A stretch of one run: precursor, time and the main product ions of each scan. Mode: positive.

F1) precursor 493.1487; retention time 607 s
"m/z","int"
"253.069","100"
"207.065","33"
"217.050","23"
"163.075","23"
"229.086","14"
"149.060","11"
"235.060","11"
"145.065","11"
"189.055","9"
"147.044","5"
"173.060","4"
"131.049","4"
"205.017","4"

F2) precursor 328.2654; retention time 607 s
"m/z","int"
"75.026","100"
"98.984","32"
"269.081","14"
"117.073","14"
"286.220","12"
"147.044","12"
"153.055","9"
"137.060","9"
"304.230","8"
"133.065","8"
"93.036","5"

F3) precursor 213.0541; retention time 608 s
"m/z","int"
"213.054","100"
"131.049","12"
"157.064","10"
"185.060","9"
"129.070","7"
"103.054","6"
"153.055","6"
"177.993","3"
"81.070","3"
"69.070","2"
"196.004","2"
"211.028","2"
"83.085","2"
"67.054","2"
"195.138","2"
"95.086","2"
"181.049","2"
"125.059","2"

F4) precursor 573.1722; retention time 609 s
"m/z","int"
"243.065","100"
"253.085","36"
"255.065","31"
"269.081","27"
"175.039","27"
"161.060","15"
"133.065","13"
"256.068","9"
"271.059","8"
"254.089","7"
"373.106","6"
"270.084","6"
"167.070","6"
"244.068","6"
"153.054","5"

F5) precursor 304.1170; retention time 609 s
"m/z","int"
"133.065","100"
"131.049","31"
"149.060","30"
"167.070","24"
"241.085","22"
"193.085","22"
"161.060","19"
"213.091","16"
"286.219","16"
"285.110","15"
"121.065","15"
"209.059","14"
"159.044","14"
"105.033","13"
"153.054","12"
"194.092","12"
"107.049","11"
"91.054","10"

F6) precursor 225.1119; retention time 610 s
"m/z","int"
"210.088","100"
"184.073","74"
"225.112","35"
"165.091","22"
"195.065","16"
"197.080","13"
"193.086","12"
"169.049","11"
"133.065","10"
"137.060","9"
"73.065","6"
"163.039","6"
"179.070","6"
"150.027","6"
"113.964","6"
"211.092","6"
"161.060","5"
"162.068","5"

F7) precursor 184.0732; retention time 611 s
"m/z","int"
"169.049","100"
"167.100","66"
"184.073","46"
"123.044","46"
"143.064","28"
"113.964","26"
"95.049","24"
"98.984","19"
"129.070","15"
"75.026","14"
"140.047","13"
"153.055","7"
"81.070","7"
"93.070","7"
"157.065","6"
"69.045","5"
"151.040","5"
"95.086","5"

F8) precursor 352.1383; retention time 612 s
"m/z","int"
"267.065","100"
"225.054","30"
"197.060","29"
"239.069","26"
"229.086","17"
"257.081","15"
"253.050","13"
"285.076","13"
"299.092","12"
"185.060","12"
"243.067","10"
"229.050","10"
"133.065","9"
"215.072","6"
"169.064","4"
"203.072","4"

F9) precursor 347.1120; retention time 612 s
"m/z","int"
"75.026","100"
"286.219","48"
"175.039","37"
"329.101","27"
"149.059","27"
"304.230","22"
"154.062","17"
"287.221","15"
"117.073","14"
"270.088","11"
"131.049","10"
"193.049","9"
"133.064","9"
"161.059","9"
"305.233","8"
"93.037","8"
"76.025","5"
"121.065","4"

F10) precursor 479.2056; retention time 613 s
"m/z","int"
"167.070","100"
"163.075","88"
"137.060","59"
"205.086","51"
"175.075","47"
"161.060","14"
"151.075","13"
"149.060","9"
"201.091","8"
"187.075","7"
"177.091","7"
"173.059","7"
"193.086","7"
"107.049","6"
"283.097","5"
"219.101","5"
"191.071","5"
"168.073","4"

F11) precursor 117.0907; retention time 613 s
"m/z","int"
"75.026","100"
"59.049","56"
"88.076","45"
"117.091","36"
"89.060","34"
"58.065","12"
"72.081","12"
"70.065","11"
"115.054","10"
"72.044","9"
"77.038","6"
"95.049","6"
"84.093","6"
"66.935","6"
"91.054","6"
"78.090","5"

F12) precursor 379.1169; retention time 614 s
"m/z","int"
"253.085","100"
"75.026","45"
"239.070","23"
"211.076","16"
"361.106","9"
"60.081","8"
"243.065","8"
"133.065","7"
"363.703","6"
"255.065","6"
"254.090","6"
"241.085","6"
"317.361","6"
"117.073","5"
"323.821","5"
"131.049","5"
"123.044","5"
"249.833","5"

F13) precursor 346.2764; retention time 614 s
"m/z","int"
"75.026","100"
"286.219","59"
"304.230","27"
"117.073","15"
"175.039","15"
"133.065","12"
"329.101","12"
"93.037","8"
"149.059","8"
"154.062","8"
"161.060","6"
"287.222","5"
"242.230","5"
"230.212","5"
"270.089","5"
"193.049","5"
"131.049","4"

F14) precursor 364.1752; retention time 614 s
"m/z","int"
"292.070","100"
"293.075","29"
"133.065","19"
"323.090","14"
"123.044","12"
"134.068","8"
"161.059","8"

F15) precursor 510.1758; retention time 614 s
"m/z","int"
"253.068","100"
"243.065","46"
"207.065","25"
"163.075","15"
"235.059","12"
"217.049","11"
"269.081","9"
"167.070","8"
"241.086","7"
"173.060","6"
"147.044","6"

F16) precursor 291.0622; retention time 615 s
"m/z","int"
"134.068","100"
"133.065","87"
"258.084","76"
"234.992","69"
"240.073","52"
"184.084","37"
"211.977","26"
"212.079","19"
"157.065","17"
"185.060","17"
"183.080","16"
"259.087","10"
"199.039","10"
"241.076","9"
"135.071","9"
"181.064","8"
"233.995","6"
"259.061","6"

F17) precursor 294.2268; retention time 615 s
"m/z","int"
"171.138","100"
"157.049","36"
"115.039","10"
"129.018","8"
"172.141","5"
"57.070","5"

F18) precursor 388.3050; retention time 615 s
"m/z","int"
"132.065","100"
"86.060","63"
"175.039","42"
"329.101","35"
"88.075","32"
"58.065","28"
"149.060","22"
"161.060","19"
"193.049","19"
"133.064","19"
"324.289","18"
"253.086","17"
"154.062","9"
"131.049","9"
"111.044","7"
"270.089","6"
"91.054","5"
"67.054","5"

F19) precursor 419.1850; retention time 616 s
"m/z","int"
"133.065","100"
"167.070","93"
"107.049","52"
"205.086","40"
"121.065","15"
"253.086","14"
"145.065","12"
"267.101","9"
"191.070","9"
"285.112","9"
"193.086","9"
"119.049","8"
"173.059","7"
"293.117","7"
"199.075","6"
"171.080","6"
"105.070","6"
"137.059","5"

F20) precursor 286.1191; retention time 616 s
"m/z","int"
"154.062","100"
"255.101","34"
"167.070","18"
"180.078","12"
"269.116","6"
"139.039","6"
"133.065","6"

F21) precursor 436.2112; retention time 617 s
"m/z","int"
"133.065","100"
"161.059","28"
"145.065","13"
"167.070","12"
"105.070","5"

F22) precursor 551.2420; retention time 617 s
"m/z","int"
"133.065","100"
"167.070","58"
"107.049","30"
"145.065","17"
"205.086","16"
"193.086","11"
"239.106","10"
"161.059","10"
"297.111","8"
"105.070","7"
"121.065","5"
"147.080","5"
"134.068","4"
"199.075","4"

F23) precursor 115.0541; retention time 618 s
"m/z","int"
"115.054","100"
"75.026","19"
"88.076","19"
"74.060","11"
"70.065","9"
"69.070","7"
"79.054","6"
"73.065","5"
"96.081","4"
"97.065","2"
"74.096","2"
"72.081","1"
"80.114","1"
"58.065","1"

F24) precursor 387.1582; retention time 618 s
"m/z","int"
"133.065","100"
"107.049","67"
"132.065","60"
"86.060","35"
"293.117","29"
"121.065","27"
"267.101","25"
"387.161","25"
"326.024","13"
"175.038","10"
"131.049","9"
"253.085","9"
"58.065","9"
"161.059","8"
"137.059","8"
"105.070","7"
"142.908","7"
"100.112","6"

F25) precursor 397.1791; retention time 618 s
"m/z","int"
"145.065","100"
"133.065","68"
"107.049","23"
"105.070","8"
"171.080","6"
"183.080","6"
"147.080","5"
"146.068","5"
"263.106","4"

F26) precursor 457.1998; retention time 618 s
"m/z","int"
"133.065","100"
"167.070","53"
"107.049","34"
"145.065","32"
"205.086","21"
"171.080","21"
"193.086","15"
"265.122","15"
"161.060","14"
"105.070","11"
"131.049","9"
"169.050","9"
"326.022","5"
"168.075","4"
"217.086","4"

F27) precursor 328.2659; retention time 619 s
"m/z","int"
"209.059","100"
"75.026","92"
"211.075","77"
"133.065","22"
"134.068","20"
"237.054","17"
"241.085","14"
"286.219","14"
"210.062","12"
"98.984","12"
"117.073","12"
"181.064","11"
"135.071","11"
"213.054","10"
"185.059","9"
"93.036","9"
"227.070","8"
"212.078","7"

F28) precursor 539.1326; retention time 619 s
"m/z","int"
"253.086","100"
"273.112","46"
"167.069","22"
"213.092","21"
"241.085","20"
"269.080","18"
"311.127","16"
"539.135","15"
"255.065","15"
"238.062","14"
"284.068","14"
"266.058","14"
"119.049","13"
"133.065","13"
"270.084","13"
"153.054","7"
"400.096","6"
"229.086","6"

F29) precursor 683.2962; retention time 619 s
"m/z","int"
"133.065","100"
"167.070","51"
"145.065","17"
"107.049","16"
"193.086","15"
"205.086","13"
"161.059","12"
"239.107","12"
"105.070","7"
"147.080","6"
"297.111","6"
"121.065","6"
"237.090","5"
"134.068","5"

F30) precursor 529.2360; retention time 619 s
"m/z","int"
"133.065","100"
"147.080","56"
"145.065","54"
"107.049","30"
"263.107","29"
"271.059","28"
"171.080","25"
"237.091","24"
"241.086","19"
"277.122","19"
"131.049","16"
"251.105","7"
"159.081","7"
"242.088","5"
"255.064","5"
"239.107","5"
"121.065","5"
"387.351","5"

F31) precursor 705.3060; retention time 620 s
"m/z","int"
"167.070","100"
"193.086","30"
"161.059","24"
"133.065","12"
"237.091","9"
"107.049","6"
"137.060","5"
"145.065","5"
"168.073","5"

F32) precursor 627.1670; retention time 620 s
"m/z","int"
"326.023","100"
"161.059","53"
"341.046","34"
"327.027","13"
"133.064","9"
"344.034","7"
"193.085","4"

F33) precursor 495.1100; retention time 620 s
"m/z","int"
"326.023","100"
"309.021","34"
"341.047","15"
"161.060","9"
"133.064","8"
"327.030","7"
"117.069","5"
"325.026","5"
"310.994","4"
"190.991","4"

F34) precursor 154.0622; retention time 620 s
"m/z","int"
"154.062","100"
"139.039","78"
"123.044","47"
"114.091","11"
"113.964","10"
"111.044","8"
"72.937","6"
"125.060","6"
"124.048","5"
"95.049","3"

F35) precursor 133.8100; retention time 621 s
"m/z","int"
"105.070","100"
"106.073","15"
"79.054","7"
"103.054","5"

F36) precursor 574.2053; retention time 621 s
"m/z","int"
"167.070","100"
"255.065","47"
"193.086","37"
"161.059","24"
"168.073","11"
"133.065","10"
"375.121","7"
"263.070","6"
"194.089","5"
"107.049","5"
"385.107","5"
"137.059","4"

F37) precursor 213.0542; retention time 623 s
"m/z","int"
"213.055","100"
"172.169","88"
"131.930","30"
"185.060","22"
"157.065","20"
"135.044","17"
"129.070","14"
"153.054","5"
"170.057","5"
"107.049","4"
"125.059","4"
"141.070","4"
"81.033","4"
"83.085","4"
"182.880","4"

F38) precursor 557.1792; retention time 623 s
"m/z","int"
"255.064","100"
"161.059","89"
"253.086","27"
"133.065","19"
"386.112","17"
"154.062","13"
"269.080","12"
"256.069","10"
"153.054","10"
"227.069","9"
"357.111","5"
"167.070","5"

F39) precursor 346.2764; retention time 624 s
"m/z","int"
"75.026","100"
"286.219","60"
"304.230","23"
"117.073","15"
"133.065","8"
"93.037","7"
"287.222","7"
"242.230","5"
"230.211","4"

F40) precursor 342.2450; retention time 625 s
"m/z","int"
"75.026","100"
"301.141","20"
"117.073","11"
"95.085","9"
"105.033","8"
"93.036","4"

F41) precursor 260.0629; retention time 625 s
"m/z","int"
"185.059","100"
"157.065","46"
"186.063","23"
"129.070","22"
"153.054","16"
"158.068","11"
"117.070","10"
"107.049","9"
"260.063","8"
"213.055","8"
"123.044","5"
"199.075","4"

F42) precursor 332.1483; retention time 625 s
"m/z","int"
"133.065","100"
"135.117","30"
"234.992","28"
"95.085","13"
"149.059","12"
"291.063","11"
"98.984","10"
"107.085","9"
"105.070","9"
"161.059","8"
"121.101","8"
"167.070","7"

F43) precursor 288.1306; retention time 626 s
"m/z","int"
"133.065","100"
"193.086","76"
"167.070","61"
"161.059","42"
"105.070","35"
"117.070","17"
"194.089","16"
"257.080","16"
"159.080","15"
"134.068","13"
"255.065","12"
"209.059","12"
"168.074","11"
"211.075","11"
"183.080","10"
"239.070","9"
"153.055","9"
"154.063","8"

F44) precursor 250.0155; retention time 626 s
"m/z","int"
"161.096","100"
"194.093","66"
"118.077","22"
"162.100","19"
"185.059","14"
"203.070","7"
"149.023","6"
"208.206","5"
"160.124","5"
"133.064","4"
"161.059","4"
"208.974","4"

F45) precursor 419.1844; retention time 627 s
"m/z","int"
"133.065","100"
"167.070","90"
"107.049","48"
"205.086","38"
"121.065","15"
"253.085","12"
"145.065","11"
"191.070","9"
"285.112","8"
"267.101","8"
"193.086","8"
"119.049","7"
"173.060","7"
"199.075","6"
"293.116","6"
"134.068","6"
"105.070","5"
"187.075","5"

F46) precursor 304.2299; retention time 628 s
"m/z","int"
"133.065","100"
"286.219","34"
"161.059","26"
"304.230","15"
"105.070","10"
"75.026","7"
"134.068","6"
"287.222","4"

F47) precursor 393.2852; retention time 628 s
"m/z","int"
"376.259","100"
"329.010","22"
"310.999","13"
"377.261","11"
"330.013","4"

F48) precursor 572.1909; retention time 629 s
"m/z","int"
"355.095","100"
"255.064","80"
"161.059","75"
"269.081","42"
"167.070","37"
"373.106","30"
"327.100","28"
"449.137","26"
"253.086","23"
"133.064","17"
"227.070","10"
"495.145","9"
"229.086","8"
"313.086","8"
"193.086","8"
"333.076","7"
"356.098","7"
"477.137","6"

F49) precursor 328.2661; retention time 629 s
"m/z","int"
"75.026","100"
"98.984","17"
"286.220","16"
"117.073","13"
"93.037","9"
"304.229","7"
"89.042","4"

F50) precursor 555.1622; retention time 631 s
"m/z","int"
"161.060","100"
"253.085","25"
"133.065","24"
"154.062","19"
"269.080","14"
"167.070","13"
"255.065","13"
"355.097","11"
"153.055","4"

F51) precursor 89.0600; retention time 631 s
"m/z","int"
"72.044","100"
"70.065","91"
"72.080","28"

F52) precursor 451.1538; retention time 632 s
"m/z","int"
"105.033","100"
"363.137","23"
"277.086","19"
"391.130","12"
"331.111","7"
"240.078","6"
"359.107","5"
"261.090","5"
"286.741","4"

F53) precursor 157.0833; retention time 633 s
"m/z","int"
"157.083","100"
"115.964","64"
"116.071","18"
"75.026","16"
"102.091","13"
"74.937","8"
"88.076","7"
"129.070","5"
"115.054","5"
"93.069","4"
"139.112","4"
"111.080","4"
"68.997","4"
"97.101","3"
"72.937","3"

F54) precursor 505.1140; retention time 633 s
"m/z","int"
"107.049","100"
"123.044","69"
"193.049","53"
"177.055","37"
"265.051","18"
"237.057","16"
"249.055","8"
"221.043","7"
"203.034","5"
"355.134","5"
"161.059","4"
"207.914","4"

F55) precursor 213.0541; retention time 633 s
"m/z","int"
"213.055","100"
"131.930","66"
"185.060","41"
"172.169","22"
"157.065","21"
"135.116","11"
"125.060","11"
"129.070","11"
"94.065","10"
"69.070","7"
"89.060","7"
"181.064","7"
"107.086","7"
"153.128","6"
"153.055","6"
"95.086","6"
"81.070","6"
"93.070","6"

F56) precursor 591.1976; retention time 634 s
"m/z","int"
"276.076","100"
"133.065","69"
"307.094","62"
"277.083","37"
"161.060","19"
"189.052","8"
"134.068","7"

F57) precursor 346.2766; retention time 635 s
"m/z","int"
"75.026","100"
"286.219","59"
"304.229","24"
"117.073","15"
"93.037","8"
"287.221","6"
"242.229","4"
"89.042","4"
"230.210","4"

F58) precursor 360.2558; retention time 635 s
"m/z","int"
"75.026","100"
"256.209","24"
"182.190","19"
"118.032","16"
"117.073","14"
"163.075","13"
"131.052","10"
"286.219","9"
"183.174","9"
"105.033","5"

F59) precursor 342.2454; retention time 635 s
"m/z","int"
"75.026","100"
"301.139","29"
"117.073","14"
"93.036","5"
"226.180","5"
"163.075","5"
"302.142","4"
"105.033","4"
"256.208","4"

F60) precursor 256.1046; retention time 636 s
"m/z","int"
"195.080","100"
"223.075","66"
"196.084","30"
"167.085","26"
"91.054","24"
"224.079","22"
"256.105","17"
"137.023","10"
"105.033","9"
"168.089","6"
"151.039","6"
"129.070","6"
"147.044","6"
"115.054","4"

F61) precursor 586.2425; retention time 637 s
"m/z","int"
"253.085","100"
"167.070","26"
"225.091","11"
"254.089","8"
"131.049","6"
"197.096","4"

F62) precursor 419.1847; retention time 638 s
"m/z","int"
"133.065","100"
"167.070","77"
"107.049","41"
"205.086","35"
"253.085","13"
"121.065","12"
"145.064","10"
"191.069","9"
"267.101","8"
"173.060","7"
"119.049","6"
"285.112","6"
"137.059","5"
"293.118","5"
"105.070","5"

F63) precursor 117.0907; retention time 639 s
"m/z","int"
"75.026","100"
"115.054","52"
"59.049","40"
"88.076","40"
"95.049","32"
"89.059","31"
"77.038","20"
"70.065","13"
"72.080","11"
"117.091","11"
"58.065","10"
"91.054","10"
"73.065","9"
"92.052","8"
"93.036","7"
"59.052","6"
"77.023","5"
"89.065","5"

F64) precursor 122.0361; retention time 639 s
"m/z","int"
"70.013","100"
"61.007","71"
"95.049","47"
"56.965","42"
"94.041","32"
"66.046","18"
"79.054","13"
"81.070","12"
"79.018","12"
"67.054","10"
"83.951","7"
"100.878","7"
"51.991","7"
"51.031","6"

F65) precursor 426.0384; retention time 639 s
"m/z","int"
"223.005","100"
"211.075","40"
"263.000","25"
"266.995","20"
"253.085","19"
"221.059","15"
"224.984","13"
"239.000","10"
"225.091","8"
"349.070","6"
"224.008","5"
"264.005","5"

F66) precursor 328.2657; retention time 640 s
"m/z","int"
"75.026","100"
"286.219","16"
"117.073","12"
"93.036","10"
"98.984","8"
"304.229","7"

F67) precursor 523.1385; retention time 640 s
"m/z","int"
"253.086","100"
"107.049","46"
"193.050","28"
"123.044","23"
"177.054","20"
"239.089","18"
"265.051","17"
"221.062","5"
"419.123","5"
"249.055","4"
"161.059","4"

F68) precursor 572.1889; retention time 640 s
"m/z","int"
"161.059","100"
"253.084","16"
"154.062","14"
"133.064","14"
"255.065","12"
"167.070","12"
"355.095","12"
"193.085","8"

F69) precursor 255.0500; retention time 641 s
"m/z","int"
"226.094","100"
"222.063","36"
"132.052","27"
"211.071","24"
"131.049","23"
"198.099","22"
"109.028","22"
"195.080","21"
"223.076","19"
"180.089","16"
"227.097","16"
"110.032","13"
"208.083","12"
"107.049","12"
"194.068","11"
"183.076","11"
"237.091","10"
"225.090","9"

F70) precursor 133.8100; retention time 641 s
"m/z","int"
"105.070","100"
"106.073","13"
"79.054","7"
"103.054","6"

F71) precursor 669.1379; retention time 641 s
"m/z","int"
"253.085","100"
"223.004","23"
"211.075","12"
"225.091","12"
"266.995","11"
"254.089","7"
"167.070","7"
"100.112","4"

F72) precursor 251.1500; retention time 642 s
"m/z","int"
"116.062","100"
"149.023","69"
"210.969","67"
"120.057","56"
"183.021","50"
"192.027","42"
"133.005","23"
"59.049","21"
"162.099","17"
"140.018","16"
"211.076","12"
"101.059","11"
"237.006","10"
"206.868","10"
"62.916","10"
"53.055","8"

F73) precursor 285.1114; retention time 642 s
"m/z","int"
"167.070","100"
"137.059","21"
"211.075","19"
"253.085","13"
"225.090","12"
"221.059","6"
"168.073","5"
"131.049","5"
"191.070","5"
"107.049","5"

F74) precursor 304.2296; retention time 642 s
"m/z","int"
"133.065","100"
"286.219","86"
"304.230","38"
"161.060","29"
"75.026","19"
"287.221","10"
"105.070","10"
"134.068","7"
"242.230","7"
"167.070","5"

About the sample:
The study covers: Bacteria, Fungi
Acquired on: Q Exactive Plus
This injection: extract: 50% methanol soak; method: reverse phase LC-MS/MS, Q Exactive Plus; material: wood shavings extract
Project: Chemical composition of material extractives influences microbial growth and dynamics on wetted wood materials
